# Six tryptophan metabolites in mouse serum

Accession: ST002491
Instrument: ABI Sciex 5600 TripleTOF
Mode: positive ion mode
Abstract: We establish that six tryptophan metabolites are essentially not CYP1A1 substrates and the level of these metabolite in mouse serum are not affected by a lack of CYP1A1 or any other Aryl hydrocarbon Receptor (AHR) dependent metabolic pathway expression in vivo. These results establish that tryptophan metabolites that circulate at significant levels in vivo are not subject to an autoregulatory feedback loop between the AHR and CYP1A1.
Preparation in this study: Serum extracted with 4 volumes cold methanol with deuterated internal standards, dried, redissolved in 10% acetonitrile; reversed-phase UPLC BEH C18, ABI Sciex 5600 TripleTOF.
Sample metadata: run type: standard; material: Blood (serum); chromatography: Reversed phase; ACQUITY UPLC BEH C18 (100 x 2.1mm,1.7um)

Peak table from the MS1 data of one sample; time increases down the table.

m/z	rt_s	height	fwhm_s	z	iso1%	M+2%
109.1009	499	7.7e1	59	-	-	-
468.3234	499	6.9e1	17	-	-	-
505.3372	501	1.1e2	48	-	-	-
373.1858	504	2.5e2	14	-	-	-
249.1468	504	4.8e1	12	-	-	-
140.9960	506	1.2e2	14	-	-	-
279.1567	506	1.1e2	50	-	-	-
288.9231	506	1.1e2	24	-	-	-
575.3392	506	9.6e1	36	-	-	-
155.0703	506	7.6e1	55	-	-	-
225.9124	506	7.4e1	83	-	-	-
56.9413	506	7.0e1	81	-	-	-
181.9270	506	6.9e1	24	-	-	-
123.0976	506	6.1e1	24	-	-	-
255.1202	509	4.5e2	10	-	-	-
172.9760	509	3.9e2	10	-	-	-
126.9637	509	3.4e2	90	-	-	-
237.1719	509	2.9e2	19	-	-	-
315.1425	509	1.7e2	14	-	-	-
392.8165	509	1.6e2	19	-	-	-
83.9397	509	1.6e2	29	-	-	-
432.2746	509	1.6e2	29	-	-	-
123.9643	509	1.5e2	71	-	-	-
251.1241	509	1.5e2	24	-	-	-
251.1640	509	1.3e2	33	-	-	-
140.9632	509	1.3e2	29	-	-	-
153.0923	509	1.3e2	29	-	-	-
503.2778	509	1.2e2	26	-	-	-
307.1519	509	9.5e1	21	-	-	-
193.0845	509	9.4e1	24	-	-	-
115.0750	509	8.8e1	159	-	-	-
161.0120	509	8.6e1	17	-	-	-
241.0702	509	8.4e1	24	-	-	-
187.2245	509	7.4e1	17	-	-	-
295.1537	511	1.9e2	69	-	-	-
760.5811	511	7.9e1	14	-	-	-
304.8903	511	7.5e1	29	-	-	-
349.1950	513	1.7e2	14	-	-	-
234.0979	513	1.3e2	17	-	-	-
480.2817	513	1.0e2	17	-	-	-
